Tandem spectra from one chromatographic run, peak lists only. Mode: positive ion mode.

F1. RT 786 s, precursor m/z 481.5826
mz: [120.0810, 121.0872, 163.0757, 181.1084, 182.1119]
height: [104, 758, 31, 999, 30]

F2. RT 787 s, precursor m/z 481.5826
mz: [120.0642, 121.0617, 181.0923, 182.0581, 449.5408, 463.4604]
height: [48, 259, 999, 32, 923, 40]

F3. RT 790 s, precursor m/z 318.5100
mz: [95.0891, 97.1092, 99.0180, 115.0822, 157.0190, 169.1876, 186.7722, 213.0614, 233.1401, 243.1619, 255.3036, 258.0793, 258.9972, 260.0164, 263.0087, 267.2002, 274.3112, 275.1512, 278.2285, 283.2073, 300.1571, 301.1362]
height: [380, 168, 306, 155, 485, 292, 69, 72, 111, 49, 127, 71, 117, 69, 53, 68, 48, 54, 77, 122, 292, 999]

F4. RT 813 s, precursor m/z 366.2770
mz: [89.0639, 120.9956, 211.1751, 229.1606, 348.3422]
height: [42, 999, 284, 174, 44]

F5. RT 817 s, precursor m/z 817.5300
mz: [264.9510, 282.9684, 535.4506, 557.4288, 575.4485]
height: [27, 999, 300, 286, 56]

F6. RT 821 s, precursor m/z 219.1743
mz: [66.8918, 107.1248, 111.1294, 123.1318, 130.9911, 135.0432, 137.1746, 149.1911, 151.1370, 159.0935, 160.1293, 161.1812, 163.1743, 163.7972, 172.1732, 173.1750, 175.1814, 177.2018, 178.1118, 191.1673, 201.0596, 203.2536]
height: [45, 236, 57, 243, 54, 999, 180, 725, 105, 319, 36, 143, 896, 39, 92, 132, 152, 287, 61, 115, 498, 142]

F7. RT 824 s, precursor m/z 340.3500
mz: [95.1236, 111.1524, 128.1150, 164.1669, 178.1951, 185.1838, 199.2184, 213.2590, 226.2522, 228.2635, 241.2801, 269.3216, 284.2924, 305.3560, 322.3738, 323.3572]
height: [27, 28, 22, 22, 25, 22, 31, 37, 26, 21, 42, 51, 31, 472, 780, 999]

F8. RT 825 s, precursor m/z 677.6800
mz: [322.3139, 338.3504, 339.3340, 340.3407]
height: [43, 517, 999, 495]

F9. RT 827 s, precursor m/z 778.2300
mz: [281.0042, 281.9166, 283.0117, 355.1307, 357.1940, 371.0717, 372.1960, 373.1136, 429.0666, 439.2538, 440.2853, 441.2578, 445.1452, 446.1316, 447.1550, 502.9990, 504.0912, 505.1065, 521.1270, 727.1022, 743.0411, 752.8674]
height: [49, 51, 62, 70, 72, 100, 62, 84, 76, 173, 191, 220, 110, 76, 71, 77, 91, 266, 62, 50, 999, 53]

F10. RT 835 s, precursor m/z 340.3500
mz: [185.1853, 213.2563, 227.2475, 255.2404, 256.3101, 270.3207, 284.2818, 303.3784, 304.3187, 305.2982, 322.3749, 323.3203]
height: [26, 28, 43, 27, 29, 34, 25, 26, 136, 465, 275, 999]

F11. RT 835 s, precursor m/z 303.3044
mz: [81.0994, 93.1203, 95.0878, 107.0797, 109.1034, 121.0585, 123.0928, 135.0939, 137.1725, 149.1366, 151.1344, 163.1311, 177.1505, 191.2468, 205.1920, 207.1664, 219.1612, 221.1794, 233.2221, 247.2338, 261.2461, 275.2665]
height: [279, 106, 279, 120, 303, 508, 276, 999, 172, 950, 111, 721, 499, 368, 415, 257, 350, 240, 313, 348, 142, 108]

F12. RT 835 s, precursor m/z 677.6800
mz: [323.3557, 338.3606, 339.3567, 340.3521]
height: [25, 585, 999, 637]

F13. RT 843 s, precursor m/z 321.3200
mz: [95.0985, 97.1143, 109.1152, 111.0989, 121.1606, 123.1388, 125.1144, 135.0441, 149.0973, 151.1890, 163.1923, 177.1364, 191.1143, 193.1607, 195.1042, 207.2362, 221.2693, 233.2238, 237.1797, 261.0967, 303.3013, 304.0256]
height: [60, 84, 48, 63, 31, 58, 33, 44, 49, 30, 30, 40, 28, 22, 23, 32, 22, 26, 21, 26, 999, 46]

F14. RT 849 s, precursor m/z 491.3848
mz: [174.0851, 270.3257, 357.3639, 361.1361, 371.0726, 379.1927, 403.2863, 405.6941, 409.2248, 429.1711, 431.1161, 432.3783, 433.2308, 434.2797, 435.1775, 436.2020, 447.3678, 455.3643, 472.7561, 473.3737, 474.2650, 483.0654]
height: [281, 60, 37, 32, 40, 76, 49, 43, 52, 42, 183, 61, 182, 50, 999, 88, 43, 43, 39, 281, 92, 191]

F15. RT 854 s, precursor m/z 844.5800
mz: [258.9760, 408.2558, 453.3784, 588.3531, 614.3746, 616.1972, 618.2803, 619.3594, 626.2393, 633.5066, 686.4506, 687.9551, 760.0047, 762.4527, 770.2944, 781.2849, 787.3398, 788.4937, 799.7040, 808.7488, 827.1487, 828.1976]
height: [152, 309, 182, 139, 151, 210, 142, 177, 539, 143, 146, 218, 359, 129, 314, 153, 135, 999, 186, 122, 272, 223]

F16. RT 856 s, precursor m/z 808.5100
mz: [152.0071, 153.0109, 219.1747, 220.1782, 221.1811, 241.1569, 242.1602, 243.1636, 370.1747, 371.1778, 372.1805, 588.3428, 589.3452, 590.3480, 808.5157]
height: [85, 10, 46, 31, 6, 46, 29, 6, 156, 159, 52, 35, 115, 94, 999]

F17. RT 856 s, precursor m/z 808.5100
mz: [241.1789, 242.1821, 370.2243, 371.1937, 372.1546, 588.3958, 589.4036, 590.3696]
height: [66, 48, 400, 352, 95, 368, 999, 567]

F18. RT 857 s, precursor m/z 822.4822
mz: [300.1389, 386.1806, 518.2852, 548.3043, 603.2193, 604.2895, 763.9656, 766.3930, 767.0005, 804.4086, 805.5340]
height: [23, 103, 85, 69, 23, 941, 21, 999, 27, 31, 21]

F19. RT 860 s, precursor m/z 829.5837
mz: [203.1336, 219.1316, 610.8325, 611.6102, 672.3204, 744.2959, 745.3566, 755.5688, 769.5969, 771.5574, 772.4136, 784.5170, 811.4839]
height: [83, 999, 40, 75, 20, 139, 22, 20, 43, 36, 26, 43, 52]

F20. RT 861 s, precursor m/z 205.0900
mz: [99.0795, 135.1432, 146.8427, 148.9773, 159.1729, 163.1963, 164.0784, 169.1870, 176.0920, 185.0371, 187.1754]
height: [26, 76, 27, 999, 23, 159, 50, 28, 36, 50, 68]

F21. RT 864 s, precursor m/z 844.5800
mz: [385.0680, 408.2672, 518.3209, 567.9327, 625.4042, 626.2211, 644.2791, 674.8777, 679.4724, 701.0530, 728.3738, 732.4614, 759.2003, 759.9212, 781.8422, 782.6187, 784.3215, 787.2950, 800.6722, 808.0831, 808.9575, 826.6091]
height: [275, 945, 261, 405, 281, 915, 999, 281, 254, 280, 388, 268, 626, 307, 446, 333, 361, 425, 395, 596, 542, 346]

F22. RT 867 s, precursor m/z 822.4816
mz: [257.1494, 370.2113, 386.1407, 518.2123, 548.3989, 551.7564, 586.5104, 588.4092, 604.2946, 737.0126, 752.2007, 762.1816, 764.2608, 766.4794, 786.0103, 788.1500, 794.5508, 803.9758, 804.5895, 805.6599, 812.4881]
height: [31, 54, 134, 40, 29, 24, 21, 73, 999, 43, 30, 41, 48, 548, 34, 23, 297, 40, 70, 60, 20]

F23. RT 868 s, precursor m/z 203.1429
mz: [116.1063, 121.1119, 125.0229, 130.9873, 133.1508, 142.0191, 143.0088, 150.0067, 157.1188, 159.1830, 162.1219, 180.1354, 185.1269, 187.0089, 198.9193]
height: [177, 357, 39, 289, 263, 82, 999, 120, 225, 85, 258, 98, 890, 152, 102]

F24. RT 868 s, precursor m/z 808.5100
mz: [152.0068, 153.0108, 219.1745, 220.1779, 241.1564, 242.1601, 370.1741, 371.1773, 372.1796, 588.3417, 589.3441, 590.3467, 808.5144]
height: [58, 8, 28, 23, 31, 24, 113, 119, 44, 27, 90, 81, 999]

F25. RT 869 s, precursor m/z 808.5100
mz: [241.1083, 242.2448, 243.1444, 370.1296, 371.1412, 372.1653, 588.3585, 589.3328, 590.3170, 696.4298, 723.0937, 752.3813, 790.3326, 791.4882]
height: [92, 70, 22, 347, 386, 156, 173, 675, 999, 30, 76, 189, 33, 22]

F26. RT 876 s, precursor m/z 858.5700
mz: [630.4675, 640.1504, 654.9832, 670.8622, 672.2288, 678.5186, 721.7268, 759.8127, 773.2784, 776.7973, 777.5336, 781.5153, 784.1885, 789.0221, 798.3379, 800.4255, 802.4918, 812.4617, 816.0785, 822.3135, 840.4724, 841.5856]
height: [231, 411, 208, 223, 381, 187, 205, 231, 735, 220, 191, 683, 257, 190, 868, 613, 429, 297, 316, 358, 921, 999]

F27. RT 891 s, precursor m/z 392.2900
mz: [91.0972, 113.0600, 137.1192, 149.0235, 150.0268, 167.0341, 168.0374, 172.8729, 187.9463, 194.0011, 232.1016, 290.6964]
height: [138, 55, 29, 999, 459, 130, 48, 41, 39, 36, 31, 42]

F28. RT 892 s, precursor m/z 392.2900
mz: [113.1328, 148.9683, 149.9918, 167.0697, 168.0624, 261.1850, 262.2043, 279.1499, 280.1460, 332.0012, 333.0402, 334.0559, 336.0363, 351.1893, 356.2962, 357.0900, 374.2949, 375.2571, 384.0723]
height: [379, 999, 451, 206, 130, 72, 173, 494, 859, 45, 23, 33, 21, 23, 27, 48, 87, 134, 22]

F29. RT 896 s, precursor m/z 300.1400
mz: [135.9825, 152.1451, 165.1934, 209.2066, 211.2236, 212.1325, 215.0873, 218.2232, 223.0232, 227.0470, 228.1162, 240.1459, 242.8362, 254.2181, 255.1437, 259.1395, 264.0601, 271.3241, 272.1705, 282.1097, 283.2005, 283.8666]
height: [62, 26, 32, 29, 31, 63, 29, 46, 47, 55, 30, 63, 72, 120, 87, 72, 50, 48, 76, 500, 999, 43]

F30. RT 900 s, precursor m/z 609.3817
mz: [181.0135, 211.1569, 283.2317, 363.1892, 411.1964, 419.2987, 421.3040, 475.2703, 479.4243, 491.4509, 507.1427, 521.2397, 524.2877, 527.2679, 535.2819, 541.4519, 547.0859, 549.2062, 551.4024, 553.3068, 564.9704, 591.3710]
height: [54, 84, 130, 223, 54, 587, 90, 999, 63, 64, 54, 140, 80, 54, 107, 80, 72, 299, 128, 269, 69, 564]

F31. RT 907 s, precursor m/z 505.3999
mz: [225.0486, 281.1258, 283.0972, 293.2519, 324.3445, 329.2922, 375.1006, 395.2251, 417.1820, 421.1930, 429.8519, 445.1065, 446.9990, 447.8708, 462.1289, 473.7311, 477.5192, 487.5200, 488.3407, 496.7689, 497.3761, 505.3951]
height: [139, 153, 418, 128, 147, 150, 96, 105, 264, 158, 209, 161, 224, 253, 199, 102, 112, 485, 602, 128, 525, 999]

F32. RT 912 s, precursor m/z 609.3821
mz: [283.2282, 355.0797, 395.3496, 409.4446, 419.2254, 423.2684, 424.4872, 451.3203, 479.1876, 521.3361, 523.3311, 524.1577, 524.9543, 527.3271, 535.1859, 549.2267, 550.3666, 551.2787, 572.8333, 573.5647, 591.3427, 592.5060]
height: [405, 274, 152, 247, 132, 188, 111, 98, 108, 145, 135, 137, 167, 112, 111, 999, 113, 292, 144, 112, 757, 227]

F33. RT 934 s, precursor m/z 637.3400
mz: [281.1209, 297.1018, 311.1278, 319.0012, 337.2847, 353.1740, 367.1780, 375.0950, 385.1807, 417.1421, 431.1295, 431.7585, 449.0898, 581.2670, 637.3400]
height: [26, 24, 37, 20, 36, 58, 105, 345, 35, 34, 851, 22, 21, 114, 999]

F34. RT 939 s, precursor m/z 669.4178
mz: [307.1969, 339.1560, 411.3490, 481.3864, 529.2159, 539.3659, 551.2476, 567.2861, 581.3927, 584.1484, 587.1487, 593.4688, 607.4169, 609.1094, 611.2798, 612.5587, 613.3854, 625.1803, 637.4127, 651.3126, 652.5857, 669.4089]
height: [27, 40, 28, 30, 34, 39, 36, 47, 47, 36, 53, 74, 29, 108, 622, 49, 145, 42, 44, 142, 51, 999]

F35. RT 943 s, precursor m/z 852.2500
mz: [280.9174, 297.1810, 355.0115, 356.0436, 357.0489, 371.0695, 372.0736, 373.1289, 429.1386, 430.1038, 431.1089, 445.2325, 446.0720, 447.0527, 503.0660, 504.1334, 505.1206, 521.1772, 579.1633, 815.5001, 816.5491, 817.2017]
height: [83, 33, 308, 125, 169, 101, 67, 73, 35, 44, 62, 93, 44, 106, 56, 42, 106, 40, 105, 60, 193, 999]

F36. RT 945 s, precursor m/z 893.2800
mz: [509.4349, 599.3541, 607.6003, 633.6174, 655.4462, 697.6506, 701.0709, 751.5807, 763.5309, 773.6388, 801.8266, 808.7565, 819.8248, 831.7316, 833.3091, 836.9988, 837.6496, 849.0450, 856.8993, 862.5319, 875.7213, 876.6552]
height: [46, 103, 999, 65, 181, 82, 44, 45, 122, 44, 58, 76, 81, 49, 89, 62, 258, 124, 84, 52, 57, 109]

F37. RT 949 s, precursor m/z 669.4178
mz: [181.0178, 412.3777, 469.4008, 470.4780, 493.2385, 539.4188, 549.2776, 581.3101, 584.1155, 584.9963, 587.0914, 593.2108, 595.4937, 597.2723, 606.3929, 609.3826, 611.4724, 613.3367, 625.3350, 645.2888, 651.3836, 652.1857]
height: [159, 168, 275, 160, 158, 216, 405, 170, 231, 229, 165, 252, 338, 204, 187, 750, 999, 409, 394, 211, 906, 156]

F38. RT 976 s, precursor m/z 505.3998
mz: [225.1108, 273.8658, 313.3552, 339.1093, 385.3063, 401.1145, 417.4455, 421.2304, 427.3454, 429.3146, 431.4171, 444.3260, 445.3246, 447.2861, 448.1469, 461.2645, 467.1668, 469.3149, 482.4530, 487.4272, 488.2821, 497.1539]
height: [162, 137, 130, 134, 162, 130, 148, 177, 126, 119, 158, 160, 419, 436, 206, 168, 154, 217, 199, 859, 582, 999]

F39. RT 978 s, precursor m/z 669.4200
mz: [539.3965, 584.7606, 609.4468, 610.2242, 611.3623, 651.3893]
height: [26, 22, 35, 51, 999, 40]

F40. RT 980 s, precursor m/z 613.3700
mz: [444.1814, 445.1837, 499.2401, 500.2433, 501.2468, 556.3070, 557.3091]
height: [79, 91, 54, 463, 999, 51, 248]

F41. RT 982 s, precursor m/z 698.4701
mz: [99.0383, 119.1135, 124.0588, 154.0046, 205.9628, 214.1476, 402.8619, 405.0210, 405.4601, 419.3885, 499.2403, 522.1970, 555.3012, 604.5068, 611.3697, 658.5322]
height: [66, 69, 59, 62, 78, 71, 72, 80, 81, 73, 999, 87, 826, 69, 176, 69]

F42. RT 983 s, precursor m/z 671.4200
mz: [351.2819, 375.2621, 431.2592, 485.3186, 487.3293, 503.2367, 511.1547, 541.3702, 559.3997, 569.1991, 585.9229, 608.0765, 609.5385, 611.3696, 612.3478, 613.2865, 615.4383, 627.0162, 641.0827, 652.8865, 653.5831, 654.5325]
height: [37, 59, 99, 55, 136, 136, 31, 196, 554, 37, 54, 35, 33, 300, 999, 323, 198, 52, 35, 39, 177, 80]

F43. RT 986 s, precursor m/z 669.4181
mz: [289.1770, 303.1264, 365.3599, 396.3071, 397.0945, 422.0417, 465.1703, 478.0651, 539.2927, 548.3562, 557.9491, 582.9514, 587.2768, 595.7167, 609.7574, 611.3950, 612.6507, 621.5701, 633.2924]
height: [20, 28, 64, 51, 33, 28, 21, 31, 93, 44, 46, 37, 41, 45, 29, 999, 22, 20, 21]

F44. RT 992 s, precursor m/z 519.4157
mz: [249.2552, 357.1592, 378.1045, 387.1925, 399.4605, 400.8586, 431.3740, 433.8257, 435.0861, 442.9677, 445.4789, 457.2618, 459.1594, 460.3289, 461.2134, 475.0797, 475.9823, 482.8468, 483.5055, 489.7315, 501.3655, 502.3224]
height: [67, 97, 66, 107, 82, 65, 142, 90, 166, 95, 103, 150, 245, 133, 479, 170, 83, 160, 109, 64, 999, 235]

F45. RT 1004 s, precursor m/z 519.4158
mz: [181.2266, 196.0295, 327.2985, 329.2594, 387.1706, 393.2956, 431.4026, 434.1684, 437.0132, 459.1328, 460.1562, 461.2727, 473.4485, 475.0555, 477.2430, 478.8283, 483.1784, 489.3722, 501.2953, 502.4100, 509.2786, 511.1237]
height: [118, 132, 138, 140, 118, 126, 217, 207, 160, 553, 193, 605, 137, 202, 228, 143, 344, 127, 999, 595, 117, 198]

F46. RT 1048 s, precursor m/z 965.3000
mz: [682.5666, 739.4369, 740.5600, 741.5453, 825.4807, 829.6307, 867.0880, 879.5162, 880.6199, 882.5121, 883.5388, 904.8386, 905.5351, 906.4658, 907.5346, 916.9736, 927.5135, 929.7093, 933.8383, 936.1678, 946.3640, 947.5800]
height: [74, 89, 999, 150, 295, 75, 83, 557, 416, 117, 93, 198, 191, 164, 210, 82, 72, 143, 111, 81, 106, 393]

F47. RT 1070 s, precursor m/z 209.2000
mz: [81.1148, 113.1550, 121.1407, 123.1441, 135.1156, 137.1462, 139.1435, 149.0091, 151.1627, 152.1858, 153.1609, 163.1258, 166.1695, 167.0394, 173.0393, 177.0549, 181.0793, 182.1740, 191.0551]
height: [21, 28, 27, 20, 47, 21, 258, 872, 30, 41, 104, 49, 107, 411, 28, 23, 57, 568, 999]

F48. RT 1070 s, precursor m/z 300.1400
mz: [98.1035, 122.9828, 156.1510, 184.2182, 200.0826, 207.0698, 212.1516, 222.1707, 223.1956, 227.0186, 232.0050, 240.2905, 241.1348, 241.9211, 244.1343, 254.1715, 256.2662, 265.2383, 268.1151, 282.1017, 283.2560, 286.3004]
height: [38, 35, 41, 33, 53, 44, 90, 33, 39, 45, 34, 42, 90, 72, 65, 164, 45, 31, 57, 334, 999, 43]

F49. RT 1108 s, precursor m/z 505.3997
mz: [131.1417, 181.1013, 277.1209, 281.0675, 293.1668, 315.0791, 388.3046, 410.9919, 417.2678, 421.2696, 428.8575, 430.5112, 445.1368, 446.2583, 447.2565, 461.1586, 465.2133, 469.5407, 487.4164, 488.3376, 496.7554, 497.4536]
height: [94, 112, 93, 129, 106, 98, 178, 137, 173, 112, 104, 231, 438, 174, 183, 135, 133, 154, 999, 529, 746, 678]

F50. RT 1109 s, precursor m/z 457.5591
mz: [121.0181, 384.6706, 397.1303, 399.3275, 439.2828]
height: [999, 27, 37, 35, 49]

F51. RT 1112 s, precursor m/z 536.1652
mz: [147.0658, 149.0450, 167.0557, 221.0847, 223.0640, 225.0432, 239.0952, 281.0515, 299.0619, 326.9660, 341.0182, 344.9767, 355.0697, 359.0291, 415.0371, 503.1086]
height: [157, 433, 42, 135, 97, 31, 35, 999, 580, 121, 162, 143, 24, 87, 474, 26]

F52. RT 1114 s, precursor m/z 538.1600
mz: [147.0658, 149.0450, 150.0439, 151.0417, 167.0554, 221.0845, 223.0676, 281.0515, 282.0519, 283.0487, 299.0618, 300.0626, 301.0595, 328.9633, 341.0182, 343.0159, 344.9758, 346.9746, 361.0267, 415.0359, 416.0378, 417.0352]
height: [264, 760, 95, 203, 73, 176, 115, 882, 437, 999, 477, 235, 590, 190, 89, 203, 99, 204, 136, 110, 132, 704]

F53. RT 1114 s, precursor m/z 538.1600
mz: [281.0334, 282.0729, 283.0199, 301.0236, 504.1846, 505.0859, 521.0853, 521.8441]
height: [74, 40, 114, 20, 30, 367, 999, 25]

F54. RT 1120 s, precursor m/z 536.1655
mz: [147.0658, 149.0450, 167.0557, 221.0846, 223.0641, 225.0430, 239.0952, 281.0515, 299.0619, 326.9661, 341.0183, 344.9766, 355.0693, 359.0292, 415.0370, 503.1092]
height: [157, 426, 36, 138, 97, 27, 28, 999, 556, 129, 148, 141, 29, 92, 444, 24]

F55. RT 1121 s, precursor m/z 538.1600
mz: [147.0656, 149.0449, 149.0627, 150.0440, 151.0415, 221.0857, 223.0664, 281.0513, 282.0517, 283.0485, 299.0615, 300.0626, 301.0593, 326.9661, 328.9634, 341.0163, 343.0160, 346.9736, 361.0274, 415.0358, 416.0358, 417.0351]
height: [289, 680, 102, 102, 205, 124, 134, 960, 414, 999, 475, 228, 596, 82, 212, 78, 199, 223, 101, 83, 126, 697]

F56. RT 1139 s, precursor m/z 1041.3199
mz: [600.3501, 716.2218, 728.0103, 753.3582, 780.5757, 783.6766, 806.7784, 865.5169, 921.3954, 922.7589, 955.6658, 975.5323, 978.3755, 981.1952, 983.4647, 1004.6170, 1010.4526, 1011.4520, 1017.3116, 1022.2057, 1023.4216, 1024.4017]
height: [228, 271, 310, 352, 491, 263, 464, 288, 284, 250, 556, 237, 297, 397, 473, 503, 252, 340, 861, 856, 999, 773]

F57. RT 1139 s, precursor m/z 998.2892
mz: [147.0662, 149.0448, 207.0303, 221.0849, 223.0646, 225.0430, 266.9990, 281.0510, 285.0099, 299.0618, 341.0177, 344.9785, 355.0697, 359.0287, 371.1031, 414.6628, 415.0368, 429.0925, 438.5131, 459.8256, 662.0975, 736.2178]
height: [64, 192, 41, 90, 80, 124, 227, 383, 317, 207, 576, 30, 999, 342, 48, 27, 51, 91, 33, 29, 34, 35]

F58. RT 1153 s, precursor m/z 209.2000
mz: [100.1132, 113.1412, 121.0984, 135.1782, 149.0340, 151.1684, 153.0795, 163.1708, 167.0831, 191.1462]
height: [96, 35, 20, 28, 820, 68, 71, 27, 458, 999]

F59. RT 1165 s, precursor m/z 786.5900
mz: [184.0287, 185.0078, 186.0287, 656.5121, 701.3634, 727.4067, 768.3271, 769.4321]
height: [999, 266, 101, 33, 22, 24, 21, 21]

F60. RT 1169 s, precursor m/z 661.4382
mz: [493.2508, 549.3137, 605.3764, 661.4385]
height: [237, 816, 999, 464]

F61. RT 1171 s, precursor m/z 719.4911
mz: [184.0227, 185.0545, 433.7634, 441.4227, 607.5096, 621.9030, 631.3894, 643.3546, 645.2310, 659.3581, 661.3378, 701.5154, 702.4156, 719.4918]
height: [999, 130, 20, 22, 28, 21, 20, 29, 21, 32, 43, 87, 61, 339]

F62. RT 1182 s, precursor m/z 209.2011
mz: [69.0954, 100.0735, 113.1511, 121.1424, 126.0257, 139.0799, 149.0419, 151.1013, 153.2026, 163.1526, 165.1339, 167.1340, 181.1716, 191.0917]
height: [28, 135, 44, 25, 29, 351, 815, 55, 71, 34, 24, 417, 27, 999]

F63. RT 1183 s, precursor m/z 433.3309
mz: [85.1128, 99.1304, 127.1312, 141.1111, 149.0633, 167.1422, 274.1499, 275.1457, 289.0764, 293.1754, 307.1837, 321.0000, 322.8987, 373.1865, 375.0633, 389.2751, 397.2687, 415.2426, 416.2444]
height: [400, 194, 751, 828, 232, 28, 50, 999, 961, 290, 224, 64, 63, 84, 51, 36, 50, 171, 163]

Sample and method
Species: Homo sapiens
MS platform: LTQ Velos ETD
Clinical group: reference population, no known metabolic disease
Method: LC-MS/MS lipidomics, positive mode
Material: cerebrospinal fluid
Study: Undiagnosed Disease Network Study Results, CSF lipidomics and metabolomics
